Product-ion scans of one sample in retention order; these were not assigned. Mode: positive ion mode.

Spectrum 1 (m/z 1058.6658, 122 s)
104.1061	38
529.3603	60
529.3924	11
532.3534	89
533.2721	21
549.3196	22
569.1973	33
569.2149	66
570.2374	70
955.4334	100
997.1729	29
999.0658	44

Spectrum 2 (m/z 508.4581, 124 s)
88.1117	35
102.1285	3
104.1078	3
147.0175	5
148.0181	2
149.0312	2
321.0378	3
322.0371	12
323.0396	11
377.0890	2
378.0939	31
379.0991	57
379.1673	3
426.2805	5
434.1320	2
434.1574	11
435.1575	36
435.1879	5
463.1540	4
491.2198	100
508.4563	95

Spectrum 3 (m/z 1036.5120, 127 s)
119.0838	3
307.1234	2
397.1964	4
411.1807	4
531.2725	100
548.2993	34
1036.5083	35

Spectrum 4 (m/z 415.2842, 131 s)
119.0853	7
135.0818	1
254.2841	1
295.1940	14
312.2824	4
355.2202	4
397.3058	1
398.2734	1
415.2855	100

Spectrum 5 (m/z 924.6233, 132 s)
195.1220	19
377.3271	51
394.3525	100
531.2750	5
548.3026	4
554.2497	3
924.6185	30

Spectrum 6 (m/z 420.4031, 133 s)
88.1125	87
117.0691	10
129.0220	8
129.0625	16
131.0818	10
133.0656	8
145.1110	27
147.0836	9
149.0260	9
171.1362	48
201.1693	11
215.1794	10
227.1729	8
276.1651	9
281.2156	12
288.0724	9
293.2179	23
297.0083	11
300.1772	9
301.1978	9
311.2338	16
313.0025	79
322.9987	13
325.0429	69
335.1840	26
337.1437	10
338.2434	10
367.3351	10
379.2132	10
385.2883	17
385.3451	10
403.1489	25
403.2691	11
403.2864	36
403.3352	21
420.4025	100

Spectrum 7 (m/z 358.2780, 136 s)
69.0712	1
83.0826	1
165.0675	1
185.1078	1
254.2914	5
256.9661	6
312.2762	5
317.1902	3
323.3115	1
341.0932	48
341.1781	4
341.2389	2
341.2619	6
358.2784	100

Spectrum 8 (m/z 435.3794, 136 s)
59.0615	16
80.9483	1
102.1227	3
127.0838	1
157.0777	1
178.9439	2
228.9955	3
279.2151	1
295.1866	3
353.1517	7
353.2379	3
353.2671	3
371.3218	4
375.2172	3
377.1238	2
377.1802	4
377.2023	13
394.1676	4
394.3022	3
399.3222	4
400.3100	4
417.3206	1
417.3407	5
435.3770	100

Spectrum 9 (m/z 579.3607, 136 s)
301.1409	100
301.2117	19
579.3617	22

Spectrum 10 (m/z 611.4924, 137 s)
295.1933	97
333.1663	2
355.2287	9
524.3740	5
551.4341	100
553.2430	3
553.2711	2

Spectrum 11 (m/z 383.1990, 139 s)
83.0502	2
104.9893	2
119.0860	16
147.1162	2
157.0991	2
159.0158	1
211.0540	3
215.0794	2
267.1118	2
283.1498	1
301.1424	50
301.2098	10
323.1823	1
323.2240	1
327.1277	2
353.1929	1
383.2034	100

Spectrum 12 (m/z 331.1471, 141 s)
91.0534	8
92.0597	4
98.9832	5
119.0840	3
147.0796	3
149.0218	9
150.0288	8
205.0774	2
205.0990	9
206.0893	5
208.1164	2
219.1160	3
220.1237	91
221.1020	4
223.1484	9
225.0629	6
234.1336	4
235.1490	68
236.1183	16
237.1583	8
251.1420	17
252.9955	2
254.9820	2
281.1024	4
282.2532	3
299.1319	4
313.1277	6
314.1470	19
314.2805	3
331.1469	100

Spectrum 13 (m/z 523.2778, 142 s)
59.0621	13
132.1401	1
184.0735	1
223.1551	1
235.1554	3
327.2128	1
331.1493	1
403.2065	1
463.2413	4
521.5874	2
521.6906	1
523.2740	100

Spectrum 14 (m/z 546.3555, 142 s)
104.1084	3
133.0936	1
291.2341	2
341.3020	3
341.3150	1
443.2623	1
487.2791	40
544.6018	3
546.3532	100

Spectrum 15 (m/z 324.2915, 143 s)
84.0803	2
121.0266	2
139.0159	2
149.0229	100
201.0474	4
205.0835	50
211.1418	3
223.0644	9
223.1086	14
223.1645	3
242.2664	2
264.1261	3
279.1614	87
282.1717	3
282.1834	8
289.2417	2
306.1813	3
307.1910	2
307.2504	2
324.2919	55

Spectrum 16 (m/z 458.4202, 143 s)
71.0913	2
88.1121	92
133.0822	7
149.0181	3
295.2933	7
315.1619	5
315.1830	17
315.1961	6
398.2964	9
398.3041	3
399.2604	15
423.2952	4
423.3177	11
441.2951	4
441.3177	25
441.3381	18
458.4169	100

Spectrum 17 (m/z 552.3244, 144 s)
59.0623	2
88.1122	16
104.1051	1
119.0916	1
133.0627	1
135.0810	1
184.0726	10
186.0776	1
206.0912	1
223.1603	1
235.1434	2
237.1606	2
238.1734	1
279.1703	2
331.1338	3
415.1948	1
450.2005	1
465.2197	1
476.2270	7
491.2605	1
492.2887	2
494.2396	7
494.2808	1
511.1902	1
517.2911	1
517.3441	3
534.3724	1
534.3879	1
535.2874	6
535.3167	1
535.3572	2
552.3235	100

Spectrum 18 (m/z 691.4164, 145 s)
301.1409	30
413.2659	100
691.4212	42

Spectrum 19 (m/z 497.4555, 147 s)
89.0603	17
90.0636	3
133.0856	27
134.0893	8
177.1112	14
178.1153	6
195.1236	5
239.1488	4
283.1750	100
284.1783	91
480.3988	51

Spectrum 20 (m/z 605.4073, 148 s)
301.1416	57
321.2111	9
322.2146	15
323.2048	7
323.2241	3
327.2271	100
544.1893	3
603.3780	3

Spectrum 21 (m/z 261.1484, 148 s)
88.1154	4
98.9765	100
99.9774	28
119.0816	5
140.0003	11
141.0029	22
142.0368	22
149.0215	6
158.9928	41
159.9937	6
160.0410	12
200.0603	7
201.0298	40
226.1028	7
243.1162	22

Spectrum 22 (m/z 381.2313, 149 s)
289.2514	4
321.2104	100
322.2209	3
339.2250	3
381.2351	12

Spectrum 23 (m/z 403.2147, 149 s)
321.2092	74
343.1972	19
362.2389	15
403.2123	100

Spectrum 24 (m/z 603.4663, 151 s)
321.2110	92
603.4671	100

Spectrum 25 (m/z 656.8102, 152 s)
337.0260	3
393.0812	2
525.1827	6
526.1828	3
527.1845	8
581.2439	25
582.2493	9
583.2490	37
584.2551	3
637.3073	76
638.3102	5
639.3121	100
640.3145	15
648.2937	4
654.3318	12
656.8076	29

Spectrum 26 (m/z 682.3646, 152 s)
525.1793	2
581.2422	11
637.3056	22
680.1962	1
682.3640	100

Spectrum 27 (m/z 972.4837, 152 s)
525.1830	3
581.2444	19
637.3060	100
638.3118	12
654.3339	40
655.3373	4
972.4821	25

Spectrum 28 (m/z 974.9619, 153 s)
525.1812	2
581.2426	14
637.3062	100
638.3085	13
639.3134	5
640.3162	3
654.3319	20
655.3390	4
659.2877	71
660.2918	7
966.4489	4
974.9617	63

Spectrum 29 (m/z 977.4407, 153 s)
659.2889	100
660.2943	10
977.4391	71

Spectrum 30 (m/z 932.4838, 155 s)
581.2426	12
637.3057	100
654.3326	62
932.4871	17

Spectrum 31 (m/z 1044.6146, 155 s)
391.2856	8
391.3402	3
408.3684	6
581.2385	13
637.3059	100
654.3350	48
1044.6128	30

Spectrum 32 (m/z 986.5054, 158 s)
581.2430	13
637.3005	100
638.3087	10
639.3080	4
654.3349	21
655.3361	5
656.3408	3
659.2865	25
660.2911	17
661.2889	5
675.2634	21
676.2644	19
677.2645	13
682.3623	88
683.3677	5
945.5085	3

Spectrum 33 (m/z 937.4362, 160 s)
301.1403	41
659.2850	100
937.4409	92

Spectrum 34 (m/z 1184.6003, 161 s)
119.0843	2
397.2016	5
411.1818	3
531.2748	100
548.3008	8
637.3046	18
654.3316	7
1184.6002	56

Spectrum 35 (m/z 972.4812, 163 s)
581.2446	13
637.3066	100
638.3132	8
654.3340	28
972.4843	30

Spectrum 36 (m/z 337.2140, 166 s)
59.0621	100
254.1460	5
279.0925	6
337.2152	65

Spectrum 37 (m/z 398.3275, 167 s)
67.0565	4
69.0716	3
79.0528	4
81.0706	5
93.0699	5
95.0873	4
105.0709	4
107.0879	5
109.1023	4
117.0648	3
119.0848	4
121.1005	8
131.0872	5
135.1150	6
137.0956	3
137.1330	4
145.1030	7
149.0989	3
149.1333	4
159.1153	8
163.1426	4
173.1333	4
187.1477	5
191.1800	6
193.1909	4
205.1575	3
205.1944	14
247.2440	6
261.2181	5
261.2517	5
271.2416	52
289.2541	87
307.2612	6
363.2934	26
381.2981	100
398.3222	61

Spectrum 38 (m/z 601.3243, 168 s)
71.0620	18
133.0872	2
321.2248	1
539.2020	7
541.3129	10
565.2016	2
601.3302	100

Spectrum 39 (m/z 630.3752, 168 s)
59.0615	2
100.1136	31
119.0872	17
133.0660	4
225.0643	4
263.1339	13
307.1258	5
397.2025	14
531.2743	100
613.4557	7

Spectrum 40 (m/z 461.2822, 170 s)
59.0663	4
71.0613	4
104.9936	10
327.2374	8
379.2842	100
401.2527	10
401.2750	14
416.2136	3
426.3338	8
452.8504	3
461.2803	78

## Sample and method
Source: Homo sapiens
Strain: HuH-7_Lok
Dose: 200 µM oleate for 24 h
Genotype: PNPLA3 I148M variant overexpression
Material: HuH-7_Lok liver cell line cells
Treatment: BSA-oleate
Medium: delipidated serum DMEM
Title: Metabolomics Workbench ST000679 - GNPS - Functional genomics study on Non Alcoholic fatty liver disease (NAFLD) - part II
